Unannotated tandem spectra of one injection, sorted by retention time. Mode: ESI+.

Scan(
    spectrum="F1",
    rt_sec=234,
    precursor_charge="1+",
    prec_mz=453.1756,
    mz_values=[453.176, 409.148, 281.102, 255.086, 237.076, 194.053, 193.049, 177.055, 175.039, 156.073, 155.070, 149.023, 137.059, 133.028, 129.055, 127.075, 113.060, 111.044, 83.050, 73.029, 63.916, 55.055],
    intensity_values=[3, 4, 23, 15, 31, 7, 100, 3, 3, 5, 91, 35, 2, 3, 2, 9, 4, 21, 18, 3, 2, 9]
)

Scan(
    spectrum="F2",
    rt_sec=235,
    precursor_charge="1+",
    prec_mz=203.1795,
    mz_values=[203.179, 175.148, 161.132, 148.120, 147.117, 135.117, 133.101, 123.117, 121.101, 120.089, 119.086, 109.101, 107.086, 105.070, 95.086, 93.070, 91.055, 83.086, 81.070, 69.071, 67.055, 63.970],
    intensity_values=[100, 20, 22, 5, 55, 3, 35, 9, 18, 3, 58, 49, 34, 32, 60, 17, 4, 3, 24, 7, 6, 6]
)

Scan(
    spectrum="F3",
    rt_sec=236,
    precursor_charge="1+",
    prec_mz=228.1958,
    mz_values=[212.066, 201.091, 175.148, 149.133, 147.117, 142.950, 133.101, 123.117, 119.086, 111.081, 109.102, 107.086, 97.102, 97.065, 95.086, 93.070, 85.065, 83.086, 81.070, 69.070, 67.055, 55.055],
    intensity_values=[14, 4, 18, 4, 5, 12, 12, 10, 11, 10, 70, 11, 26, 4, 100, 15, 5, 47, 42, 23, 35, 20]
)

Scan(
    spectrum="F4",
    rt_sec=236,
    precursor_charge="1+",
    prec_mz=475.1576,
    mz_values=[475.157, 389.712, 117.897, 82.107, 54.016],
    intensity_values=[100, 1, 1, 1, 1]
)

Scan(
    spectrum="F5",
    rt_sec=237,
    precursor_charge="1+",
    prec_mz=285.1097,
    mz_values=[285.109, 274.912, 238.878, 233.899, 224.927, 141.145, 116.972, 107.086, 68.998, 55.001],
    intensity_values=[100, 5, 7, 27, 7, 6, 9, 11, 5, 5]
)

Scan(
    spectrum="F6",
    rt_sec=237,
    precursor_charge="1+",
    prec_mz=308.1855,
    mz_values=[290.174, 147.080, 130.901, 128.868, 126.836, 121.065, 107.086, 93.070, 81.070, 67.055, 55.935],
    intensity_values=[10, 56, 7, 6, 6, 100, 6, 7, 13, 6, 6]
)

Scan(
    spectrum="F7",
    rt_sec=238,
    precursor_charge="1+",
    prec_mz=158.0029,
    mz_values=[153.956, 146.961, 141.000, 135.945, 128.951, 125.003, 117.960, 115.964, 114.972, 107.951, 106.992, 102.092, 97.008, 95.049, 90.948, 88.969, 78.997, 76.933, 74.938, 72.938, 57.071, 55.935],
    intensity_values=[3, 6, 3, 13, 26, 83, 10, 15, 3, 4, 100, 11, 26, 4, 5, 3, 20, 3, 6, 4, 3, 20]
)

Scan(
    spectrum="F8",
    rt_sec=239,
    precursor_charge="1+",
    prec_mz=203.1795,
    mz_values=[203.179, 175.148, 162.974, 161.132, 148.120, 147.117, 135.117, 133.101, 123.117, 121.101, 119.086, 109.101, 107.086, 105.070, 95.086, 93.070, 91.055, 84.960, 81.070, 69.071, 67.055, 64.088],
    intensity_values=[100, 11, 3, 19, 3, 46, 3, 22, 9, 18, 22, 38, 32, 21, 51, 14, 4, 13, 17, 6, 5, 4]
)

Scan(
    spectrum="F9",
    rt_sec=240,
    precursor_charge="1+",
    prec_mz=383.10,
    mz_values=[383.102, 365.092, 364.090, 353.092, 352.090, 339.112, 338.111, 336.094, 335.082, 334.079, 333.075, 324.094, 320.063, 310.115, 308.099, 307.087, 306.084, 305.079, 292.068, 280.105, 279.096, 278.089],
    intensity_values=[11, 19, 51, 18, 50, 11, 31, 25, 33, 100, 10, 11, 16, 12, 16, 23, 62, 11, 11, 12, 9, 21]
)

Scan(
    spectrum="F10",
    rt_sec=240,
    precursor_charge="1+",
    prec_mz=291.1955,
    mz_values=[291.195, 273.185, 161.096, 149.096, 147.080, 145.101, 135.081, 131.086, 121.065, 119.086, 117.070, 109.065, 107.086, 105.070, 97.102, 95.086, 93.070, 83.086, 81.070, 79.055, 67.055, 55.055],
    intensity_values=[31, 42, 37, 32, 81, 60, 67, 47, 45, 100, 43, 33, 44, 37, 44, 37, 50, 33, 87, 51, 41, 42]
)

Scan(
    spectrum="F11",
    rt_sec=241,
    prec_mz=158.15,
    mz_values=[158.154, 153.956, 146.961, 135.945, 128.951, 125.961, 125.003, 117.960, 117.935, 114.972, 107.951, 106.992, 102.092, 97.008, 95.050, 90.948, 88.969, 78.997, 76.934, 72.938, 63.003, 55.935],
    intensity_values=[17, 5, 8, 16, 33, 2, 93, 12, 3, 3, 5, 100, 8, 28, 2, 6, 4, 20, 4, 3, 2, 24]
)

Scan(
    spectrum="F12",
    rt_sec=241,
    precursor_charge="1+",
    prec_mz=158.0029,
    mz_values=[153.956, 146.961, 135.945, 128.951, 125.003, 117.960, 117.935, 115.964, 114.972, 107.951, 106.992, 102.092, 97.008, 95.049, 90.948, 88.969, 78.998, 76.933, 74.938, 72.938, 63.003, 55.935],
    intensity_values=[3, 6, 12, 26, 83, 8, 3, 13, 3, 4, 100, 7, 25, 2, 5, 3, 20, 3, 6, 4, 2, 21]
)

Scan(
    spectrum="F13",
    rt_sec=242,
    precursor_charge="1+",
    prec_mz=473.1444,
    mz_values=[473.144, 430.120, 429.118, 386.095, 385.092, 360.080, 359.076, 342.069, 341.065, 263.091, 219.065, 194.053, 193.049, 177.055, 175.039, 150.027, 149.023, 133.028, 131.049],
    intensity_values=[7, 4, 23, 8, 52, 4, 30, 6, 53, 3, 4, 4, 50, 2, 15, 6, 100, 3, 2]
)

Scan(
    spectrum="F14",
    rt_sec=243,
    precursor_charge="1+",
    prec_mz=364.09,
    mz_values=[364.089, 349.066, 348.061, 347.055, 321.069, 320.064, 319.060, 318.053, 277.085],
    intensity_values=[100, 8, 22, 15, 1, 7, 14, 1, 1]
)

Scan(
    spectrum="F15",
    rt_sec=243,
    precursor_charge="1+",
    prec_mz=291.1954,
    mz_values=[273.185, 161.096, 157.101, 149.096, 147.080, 145.101, 135.080, 131.086, 119.086, 117.070, 109.065, 107.086, 105.070, 97.101, 95.086, 93.070, 91.055, 81.070, 79.055, 67.055, 57.034, 55.055],
    intensity_values=[26, 24, 23, 22, 53, 48, 100, 43, 68, 30, 48, 36, 33, 30, 31, 36, 30, 51, 37, 30, 32, 27]
)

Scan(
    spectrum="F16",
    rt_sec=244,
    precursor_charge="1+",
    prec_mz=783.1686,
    mz_values=[605.226, 582.681, 404.081, 403.079, 363.085, 184.073, 64.982],
    intensity_values=[2, 3, 15, 100, 3, 4, 14]
)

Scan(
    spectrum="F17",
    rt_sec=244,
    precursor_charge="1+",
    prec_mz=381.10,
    mz_values=[364.089, 363.087, 352.089, 351.086, 337.107, 336.097, 336.062, 335.090, 334.081, 333.075, 323.089, 322.080, 321.074, 320.065, 319.058, 309.113, 307.096, 305.080, 293.077, 278.089, 277.086, 249.089],
    intensity_values=[5, 26, 48, 100, 9, 4, 11, 15, 9, 28, 5, 4, 12, 3, 5, 3, 11, 20, 3, 3, 5, 3]
)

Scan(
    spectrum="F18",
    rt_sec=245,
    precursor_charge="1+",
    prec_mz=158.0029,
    mz_values=[153.956, 146.961, 135.945, 133.975, 128.951, 125.003, 117.960, 117.935, 115.964, 114.972, 107.951, 106.992, 102.092, 97.008, 90.948, 88.969, 78.997, 76.933, 74.938, 72.938, 63.003, 55.935],
    intensity_values=[3, 6, 13, 2, 25, 88, 11, 3, 16, 3, 4, 100, 5, 27, 5, 3, 19, 3, 7, 3, 2, 21]
)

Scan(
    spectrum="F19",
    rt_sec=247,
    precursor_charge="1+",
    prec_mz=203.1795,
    mz_values=[203.179, 180.984, 175.148, 161.132, 148.120, 147.117, 135.117, 133.101, 123.117, 121.101, 119.086, 109.101, 107.086, 105.070, 95.086, 93.070, 91.055, 84.960, 83.086, 81.070, 69.070, 67.055],
    intensity_values=[100, 3, 10, 18, 3, 45, 3, 24, 8, 20, 19, 34, 28, 17, 55, 12, 3, 11, 3, 20, 7, 4]
)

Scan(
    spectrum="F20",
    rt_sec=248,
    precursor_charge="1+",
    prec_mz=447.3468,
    mz_values=[411.325, 393.314, 375.304, 271.205, 240.232, 215.179, 201.164, 199.148, 177.127, 173.132, 171.117, 161.132, 159.117, 145.101, 135.117, 133.101, 121.101, 119.086, 109.101, 107.086, 95.086, 81.070],
    intensity_values=[54, 20, 16, 11, 15, 24, 22, 14, 39, 22, 11, 30, 42, 16, 100, 36, 14, 17, 12, 18, 22, 13]
)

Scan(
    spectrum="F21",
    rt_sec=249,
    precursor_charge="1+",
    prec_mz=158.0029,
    mz_values=[153.956, 146.961, 135.945, 133.975, 128.951, 125.003, 117.960, 117.935, 115.964, 114.972, 107.951, 106.992, 102.092, 97.008, 90.948, 88.969, 78.998, 76.934, 74.938, 72.938, 63.003, 55.935],
    intensity_values=[3, 5, 12, 2, 23, 81, 10, 2, 15, 3, 4, 100, 5, 25, 4, 4, 20, 3, 6, 3, 2, 18]
)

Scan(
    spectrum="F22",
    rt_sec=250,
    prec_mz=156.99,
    mz_values=[133.975, 133.950, 126.956, 125.003, 115.964, 113.964, 110.071, 106.992, 102.092, 97.008, 92.948, 78.998, 74.938, 72.938, 53.940],
    intensity_values=[14, 2, 3, 100, 79, 2, 2, 96, 3, 30, 7, 18, 23, 3, 3]
)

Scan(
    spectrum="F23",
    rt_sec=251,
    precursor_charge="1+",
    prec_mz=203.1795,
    mz_values=[203.179, 175.148, 161.132, 148.120, 147.117, 135.117, 133.101, 123.117, 121.101, 119.086, 110.105, 109.101, 107.086, 105.070, 95.086, 93.070, 91.054, 84.960, 81.070, 69.070, 67.055, 65.069],
    intensity_values=[100, 8, 16, 3, 38, 3, 21, 7, 21, 14, 3, 36, 28, 16, 59, 13, 3, 10, 21, 5, 4, 4]
)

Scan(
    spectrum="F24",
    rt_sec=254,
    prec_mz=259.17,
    mz_values=[259.167, 232.105, 231.101, 227.070, 216.078, 213.091, 209.060, 203.107, 200.082, 199.075, 198.067, 185.059, 184.052, 183.080, 171.080, 162.063, 161.060, 159.080, 135.044, 125.023, 123.044, 68.998],
    intensity_values=[16, 7, 73, 11, 25, 10, 22, 16, 5, 29, 13, 10, 8, 4, 21, 8, 100, 5, 7, 4, 8, 4]
)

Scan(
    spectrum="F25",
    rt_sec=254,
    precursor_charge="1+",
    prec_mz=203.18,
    mz_values=[203.179, 180.984, 175.148, 162.974, 161.133, 151.012, 147.117, 146.105, 145.101, 133.101, 123.117, 121.101, 119.086, 109.101, 107.086, 105.070, 95.086, 93.070, 84.960, 81.070, 69.070, 67.055],
    intensity_values=[100, 9, 10, 11, 20, 4, 48, 5, 5, 26, 8, 18, 22, 41, 33, 23, 56, 14, 37, 21, 6, 5]
)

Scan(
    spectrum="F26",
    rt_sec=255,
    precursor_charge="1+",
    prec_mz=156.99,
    mz_values=[133.975, 130.008, 126.955, 125.003, 115.964, 110.072, 106.992, 102.092, 97.008, 92.948, 78.998, 74.938, 72.938, 53.940],
    intensity_values=[12, 2, 4, 100, 75, 2, 97, 2, 29, 8, 18, 22, 3, 2]
)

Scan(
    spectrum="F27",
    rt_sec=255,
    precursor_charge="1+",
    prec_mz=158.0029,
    mz_values=[153.956, 146.961, 135.945, 133.974, 128.951, 125.003, 117.960, 117.935, 115.964, 114.972, 107.951, 106.992, 102.092, 97.008, 90.948, 88.969, 78.997, 76.933, 74.938, 72.938, 63.003, 55.935],
    intensity_values=[3, 6, 11, 3, 24, 88, 11, 2, 17, 2, 3, 100, 4, 26, 4, 3, 21, 3, 6, 4, 2, 19]
)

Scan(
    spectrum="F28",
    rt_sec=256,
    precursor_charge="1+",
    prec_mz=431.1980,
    mz_values=[431.197, 314.148, 313.144, 237.113, 221.090, 220.087, 195.091],
    intensity_values=[80, 4, 48, 20, 7, 100, 9]
)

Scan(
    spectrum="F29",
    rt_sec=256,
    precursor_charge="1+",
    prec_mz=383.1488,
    mz_values=[365.138, 355.154, 341.134, 340.130, 333.112, 325.107, 324.134, 323.127, 309.109, 308.103, 305.116, 295.132, 293.115, 292.108, 291.101, 280.109, 277.085, 265.085, 264.113, 263.106, 248.083, 202.098],
    intensity_values=[8, 37, 10, 100, 11, 22, 30, 42, 11, 35, 10, 44, 11, 33, 38, 49, 10, 9, 23, 55, 30, 11]
)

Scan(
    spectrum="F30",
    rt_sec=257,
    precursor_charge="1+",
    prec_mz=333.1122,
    mz_values=[333.112, 319.092, 318.088, 317.082, 304.105, 303.101, 303.067, 302.094, 291.097, 290.093, 289.085, 288.076, 275.106, 275.071, 260.082, 232.088],
    intensity_values=[100, 1, 7, 1, 1, 12, 1, 3, 1, 9, 14, 1, 5, 1, 2, 1]
)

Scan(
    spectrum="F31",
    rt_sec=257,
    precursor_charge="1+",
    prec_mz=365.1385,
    mz_values=[334.115, 333.112, 321.107, 320.104, 319.096, 318.089, 307.272, 305.117, 304.104, 303.101, 302.092, 290.092, 289.085, 275.106, 262.214, 240.232, 126.053],
    intensity_values=[11, 100, 5, 39, 6, 4, 13, 2, 4, 29, 2, 4, 5, 7, 5, 11, 11]
)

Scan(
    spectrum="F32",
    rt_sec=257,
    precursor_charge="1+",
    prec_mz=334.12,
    mz_values=[334.115, 319.092, 318.088, 317.080, 304.104, 304.071, 303.101, 303.066, 302.093, 291.096, 290.091, 289.085, 288.078, 276.110, 276.078, 275.106, 275.071, 272.083, 261.088, 260.082, 232.087],
    intensity_values=[100, 8, 15, 2, 13, 1, 26, 2, 6, 7, 26, 31, 4, 6, 1, 13, 3, 2, 2, 5, 2]
)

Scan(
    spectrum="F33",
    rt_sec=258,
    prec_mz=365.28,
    mz_values=[334.115, 333.112, 321.108, 320.104, 319.096, 318.088, 307.271, 304.104, 303.101, 302.093, 290.093, 289.085, 275.106, 262.215, 240.232, 126.053],
    intensity_values=[15, 100, 6, 38, 6, 4, 9, 4, 29, 3, 5, 4, 6, 4, 7, 8]
)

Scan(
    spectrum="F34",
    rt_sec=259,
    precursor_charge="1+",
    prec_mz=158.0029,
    mz_values=[158.003, 153.956, 146.961, 135.945, 133.975, 128.951, 125.003, 117.960, 117.935, 115.964, 114.972, 107.951, 106.992, 102.092, 97.008, 90.948, 88.969, 78.998, 76.933, 74.938, 72.938, 55.935],
    intensity_values=[2, 3, 4, 10, 2, 20, 85, 12, 2, 18, 2, 3, 100, 4, 25, 4, 3, 20, 4, 7, 3, 17]
)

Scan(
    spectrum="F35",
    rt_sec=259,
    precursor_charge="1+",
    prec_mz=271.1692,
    mz_values=[271.169, 253.158, 215.143, 211.111, 197.096, 185.096, 173.096, 160.084, 159.080, 145.101, 145.065, 135.080, 119.086, 117.070, 104.071, 81.070, 79.055, 67.055, 58.066, 57.070, 57.034, 55.055],
    intensity_values=[69, 5, 6, 8, 5, 12, 7, 6, 100, 4, 4, 7, 7, 5, 8, 6, 4, 4, 4, 4, 4, 5]
)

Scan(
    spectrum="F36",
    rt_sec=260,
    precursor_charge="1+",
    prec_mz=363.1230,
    mz_values=[334.115, 333.111, 333.075, 318.088, 305.080, 303.100, 290.093, 289.085, 277.086],
    intensity_values=[12, 100, 13, 4, 8, 5, 5, 5, 17]
)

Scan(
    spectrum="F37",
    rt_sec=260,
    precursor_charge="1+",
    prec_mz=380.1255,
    mz_values=[348.099, 334.080, 333.076, 320.102, 319.095, 318.087, 317.080, 305.080, 290.093, 289.084, 288.078, 247.076],
    intensity_values=[10, 4, 32, 3, 20, 47, 100, 17, 4, 6, 4, 3]
)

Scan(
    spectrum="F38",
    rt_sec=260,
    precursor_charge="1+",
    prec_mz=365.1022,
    mz_values=[365.101, 347.091, 336.094, 335.090, 334.115, 333.075, 322.115, 321.112, 319.095, 307.096, 305.080, 304.070, 303.065, 292.105, 291.101, 290.091, 289.085, 277.085, 276.077, 275.070, 263.106, 260.083],
    intensity_values=[70, 15, 9, 67, 10, 11, 13, 100, 14, 23, 6, 8, 53, 5, 49, 7, 26, 6, 13, 14, 16, 13]
)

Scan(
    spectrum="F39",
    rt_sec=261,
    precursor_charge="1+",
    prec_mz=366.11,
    mz_values=[366.105, 348.095, 347.091, 336.094, 335.091, 333.075, 322.115, 321.112, 320.101, 319.096, 308.099, 307.096, 304.069, 303.065, 292.104, 291.101, 290.090, 289.086, 276.076, 275.070, 263.106, 260.083],
    intensity_values=[35, 9, 16, 34, 61, 11, 53, 100, 10, 13, 11, 25, 30, 57, 24, 52, 16, 27, 18, 16, 19, 16]
)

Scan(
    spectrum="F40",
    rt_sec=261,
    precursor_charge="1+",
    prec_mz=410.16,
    mz_values=[366.106, 365.102, 347.093, 336.094, 335.091, 333.075, 322.115, 321.112, 319.096, 307.095, 304.070, 303.065, 291.102, 289.086],
    intensity_values=[16, 100, 6, 4, 29, 5, 6, 34, 4, 6, 3, 16, 14, 7]
)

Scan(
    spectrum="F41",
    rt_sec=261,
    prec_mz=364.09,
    mz_values=[364.094, 347.091, 335.091, 333.076, 321.112, 319.097, 319.060, 317.081, 307.096, 305.081, 303.065, 293.117, 291.101, 290.093, 289.086, 279.101, 277.086, 276.078, 275.070, 263.107, 260.083, 247.075],
    intensity_values=[12, 16, 72, 12, 100, 14, 5, 5, 24, 13, 59, 6, 52, 4, 25, 5, 11, 12, 15, 16, 14, 5]
)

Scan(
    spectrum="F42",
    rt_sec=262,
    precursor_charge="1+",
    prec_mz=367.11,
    mz_values=[367.108, 348.095, 337.097, 336.095, 335.088, 334.079, 323.118, 322.116, 321.109, 320.100, 308.100, 305.072, 304.069, 303.065, 293.107, 292.105, 291.097, 290.089, 277.081, 276.074, 264.110, 261.087],
    intensity_values=[24, 16, 21, 64, 8, 11, 28, 100, 13, 15, 24, 16, 55, 9, 14, 51, 14, 22, 15, 18, 17, 15]
)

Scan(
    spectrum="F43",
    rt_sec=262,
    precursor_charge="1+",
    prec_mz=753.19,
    mz_values=[389.090, 388.087, 387.084],
    intensity_values=[22, 100, 87]
)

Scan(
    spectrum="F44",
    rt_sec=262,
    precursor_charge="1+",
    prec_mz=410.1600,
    mz_values=[367.108, 366.106, 365.102, 347.091, 336.095, 335.091, 334.079, 333.076, 322.115, 321.112, 319.096, 307.097, 304.069, 303.066, 292.104, 291.101, 290.089, 289.086, 275.070, 263.106, 260.083],
    intensity_values=[5, 46, 100, 6, 12, 33, 3, 5, 17, 39, 5, 8, 7, 20, 8, 22, 4, 10, 4, 5, 4]
)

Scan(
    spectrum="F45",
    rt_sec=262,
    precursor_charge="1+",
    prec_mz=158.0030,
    mz_values=[153.956, 146.961, 135.945, 133.975, 130.008, 128.951, 125.003, 117.960, 115.964, 114.972, 107.951, 106.992, 102.092, 97.008, 90.948, 88.969, 78.998, 76.934, 74.938, 72.938, 63.003, 55.935],
    intensity_values=[3, 5, 10, 2, 2, 22, 87, 11, 16, 2, 3, 100, 4, 26, 3, 3, 19, 4, 7, 2, 2, 17]
)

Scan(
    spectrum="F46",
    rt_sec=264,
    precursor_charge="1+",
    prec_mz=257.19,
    mz_values=[257.190, 239.179, 215.179, 213.164, 199.148, 197.133, 183.117, 173.132, 171.117, 159.117, 157.101, 145.101, 143.086, 135.081, 133.101, 131.086, 121.101, 119.086, 109.101, 107.086, 95.086, 93.070],
    intensity_values=[58, 15, 14, 16, 45, 12, 12, 30, 14, 19, 25, 18, 13, 19, 10, 11, 100, 16, 12, 14, 13, 12]
)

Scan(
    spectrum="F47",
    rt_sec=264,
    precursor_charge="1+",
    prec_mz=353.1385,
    mz_values=[326.146, 325.143, 311.123, 310.120, 309.111, 295.128, 295.098, 294.124, 293.117, 279.101, 278.094, 275.106, 265.122, 262.097, 261.091, 233.096, 202.099],
    intensity_values=[8, 60, 14, 100, 3, 2, 12, 30, 46, 7, 14, 4, 13, 17, 45, 14, 12]
)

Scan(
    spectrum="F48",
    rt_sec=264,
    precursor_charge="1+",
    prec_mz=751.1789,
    mz_values=[388.087, 387.084],
    intensity_values=[9, 100]
)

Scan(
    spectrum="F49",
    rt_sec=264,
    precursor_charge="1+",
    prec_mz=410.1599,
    mz_values=[379.079, 366.104, 365.102, 347.090, 335.090, 322.113, 321.112, 303.064, 293.115, 293.084, 291.102, 289.085, 119.017, 109.101, 107.086, 95.085, 81.070, 63.958],
    intensity_values=[5, 13, 100, 5, 29, 3, 39, 14, 2, 3, 20, 6, 3, 3, 3, 4, 4, 43]
)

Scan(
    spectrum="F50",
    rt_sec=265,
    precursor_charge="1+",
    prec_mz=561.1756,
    mz_values=[389.100, 381.096, 380.089, 364.088, 363.086, 359.091, 351.086, 337.106, 335.092, 334.079, 333.076, 331.096, 323.092, 321.075, 319.060, 307.096, 305.080, 293.080, 277.085, 151.075, 137.060, 107.049],
    intensity_values=[11, 60, 19, 10, 67, 27, 68, 37, 22, 11, 100, 56, 17, 33, 14, 13, 44, 56, 12, 18, 10, 12]
)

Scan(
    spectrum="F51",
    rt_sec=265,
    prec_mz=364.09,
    mz_values=[364.093, 347.091, 335.091, 334.080, 333.076, 321.112, 319.096, 319.060, 307.096, 306.085, 305.080, 303.065, 293.116, 291.101, 289.085, 278.089, 277.085, 276.078, 275.070, 263.106, 260.082, 247.075],
    intensity_values=[19, 17, 79, 5, 20, 100, 14, 7, 26, 7, 22, 55, 6, 47, 26, 7, 26, 11, 15, 15, 13, 5]
)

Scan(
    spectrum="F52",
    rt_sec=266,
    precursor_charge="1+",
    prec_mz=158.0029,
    mz_values=[153.956, 146.961, 135.945, 133.975, 130.008, 128.951, 125.003, 117.960, 115.964, 114.972, 107.951, 106.992, 102.092, 97.008, 92.948, 90.948, 88.969, 78.997, 76.933, 74.938, 72.938, 55.935],
    intensity_values=[3, 6, 11, 3, 2, 21, 96, 13, 20, 3, 3, 100, 4, 29, 2, 4, 3, 20, 5, 8, 3, 16]
)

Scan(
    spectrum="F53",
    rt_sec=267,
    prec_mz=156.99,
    mz_values=[133.974, 130.008, 126.955, 125.002, 115.964, 114.967, 113.964, 110.071, 106.992, 102.091, 97.008, 92.948, 78.997, 74.938, 72.938, 63.003, 53.940],
    intensity_values=[13, 2, 4, 100, 88, 2, 3, 2, 98, 3, 32, 8, 17, 27, 2, 2, 2]
)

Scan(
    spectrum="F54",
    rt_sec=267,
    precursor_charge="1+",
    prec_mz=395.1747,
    mz_values=[312.118, 311.117, 182.154, 99.100, 98.097],
    intensity_values=[4, 50, 17, 4, 100]
)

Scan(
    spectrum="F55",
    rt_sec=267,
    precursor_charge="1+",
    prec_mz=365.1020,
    mz_values=[365.101, 347.091, 336.095, 335.091, 333.075, 322.116, 321.112, 319.095, 307.096, 306.086, 304.071, 303.065, 292.106, 291.101, 290.090, 289.085, 279.103, 277.085, 276.077, 275.070, 263.106, 260.083],
    intensity_values=[78, 17, 10, 69, 13, 10, 100, 14, 24, 6, 7, 54, 6, 51, 7, 23, 6, 7, 13, 15, 15, 16]
)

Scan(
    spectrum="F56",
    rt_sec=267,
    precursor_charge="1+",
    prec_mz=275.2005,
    mz_values=[275.200, 173.132, 161.132, 159.117, 149.096, 147.117, 145.101, 133.101, 131.086, 121.101, 119.086, 109.101, 107.086, 105.070, 95.086, 93.070, 91.055, 81.070, 79.055, 69.070, 67.055, 55.055],
    intensity_values=[96, 24, 23, 41, 17, 74, 31, 100, 22, 22, 72, 24, 36, 65, 29, 28, 38, 32, 24, 18, 20, 17]
)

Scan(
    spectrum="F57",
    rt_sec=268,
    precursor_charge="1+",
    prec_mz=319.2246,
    mz_values=[319.223, 309.258, 93.070, 89.060, 81.070, 79.055, 71.049, 62.060, 61.011],
    intensity_values=[100, 3, 4, 3, 3, 3, 2, 3, 5]
)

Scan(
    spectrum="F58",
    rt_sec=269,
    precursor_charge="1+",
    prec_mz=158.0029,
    mz_values=[158.003, 153.956, 146.961, 135.945, 133.975, 130.008, 128.951, 125.003, 117.960, 115.964, 114.972, 107.951, 106.992, 102.092, 97.008, 90.948, 88.969, 78.997, 76.933, 74.938, 72.938, 55.935],
    intensity_values=[2, 3, 5, 10, 2, 2, 22, 91, 13, 20, 2, 3, 100, 3, 28, 3, 2, 20, 4, 8, 3, 16]
)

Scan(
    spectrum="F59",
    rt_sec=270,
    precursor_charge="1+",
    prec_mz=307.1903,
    mz_values=[205.158, 147.080, 135.081, 133.101, 131.085, 121.101, 119.086, 112.048, 111.044, 109.101, 107.086, 107.049, 105.070, 95.086, 93.070, 91.054, 83.050, 81.070, 79.055, 67.055, 57.034, 55.055],
    intensity_values=[7, 9, 9, 4, 9, 7, 10, 6, 100, 7, 8, 7, 7, 14, 12, 12, 77, 14, 6, 13, 20, 16]
)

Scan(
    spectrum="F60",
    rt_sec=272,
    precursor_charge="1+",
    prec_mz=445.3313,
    mz_values=[409.310, 391.299, 231.174, 213.164, 201.164, 199.148, 193.122, 185.133, 177.127, 173.133, 171.117, 161.132, 159.117, 149.132, 147.117, 145.101, 135.117, 133.101, 121.101, 119.086, 107.086, 95.086],
    intensity_values=[58, 21, 28, 16, 23, 16, 14, 14, 30, 20, 14, 17, 35, 13, 16, 16, 100, 52, 16, 16, 23, 22]
)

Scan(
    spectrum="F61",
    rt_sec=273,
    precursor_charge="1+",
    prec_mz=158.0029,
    mz_values=[153.956, 146.961, 135.970, 135.945, 133.975, 128.951, 125.003, 117.960, 115.964, 114.972, 107.951, 106.992, 102.092, 97.008, 90.948, 88.969, 78.998, 76.933, 74.938, 72.938, 63.003, 55.935],
    intensity_values=[3, 5, 2, 10, 3, 20, 95, 14, 22, 2, 3, 100, 4, 28, 3, 3, 20, 4, 9, 3, 2, 15]
)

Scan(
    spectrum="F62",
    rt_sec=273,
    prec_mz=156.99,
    mz_values=[133.975, 133.950, 130.008, 126.956, 125.003, 115.964, 113.964, 110.071, 106.992, 102.092, 97.008, 92.948, 78.998, 74.938, 72.938, 53.940],
    intensity_values=[15, 2, 2, 3, 100, 89, 2, 2, 94, 3, 30, 9, 18, 26, 3, 2]
)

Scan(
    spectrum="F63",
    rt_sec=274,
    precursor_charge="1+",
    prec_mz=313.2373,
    mz_values=[308.898, 218.868, 174.901, 147.117, 139.112, 135.117, 121.101, 113.964, 113.096, 109.102, 107.086, 105.071, 95.086, 93.070, 85.102, 83.086, 81.070, 71.086, 69.070, 67.055, 57.071, 55.055],
    intensity_values=[16, 20, 7, 9, 7, 10, 11, 10, 11, 9, 19, 8, 100, 16, 6, 7, 23, 11, 19, 19, 17, 11]
)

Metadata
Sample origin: Euphorbiaceae
Mass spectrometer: Q-Exactive Plus
Study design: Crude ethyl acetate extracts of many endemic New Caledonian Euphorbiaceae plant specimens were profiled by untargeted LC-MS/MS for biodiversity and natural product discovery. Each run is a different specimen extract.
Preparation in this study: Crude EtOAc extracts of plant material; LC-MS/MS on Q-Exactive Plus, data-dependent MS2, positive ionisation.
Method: Q-Exactive Plus, ddMS2, positive mode
Material: plant crude extract
Setting: New Caledonia
Extract: ethyl acetate
Data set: New Caledonian Euphorbiaceae part2
MassIVE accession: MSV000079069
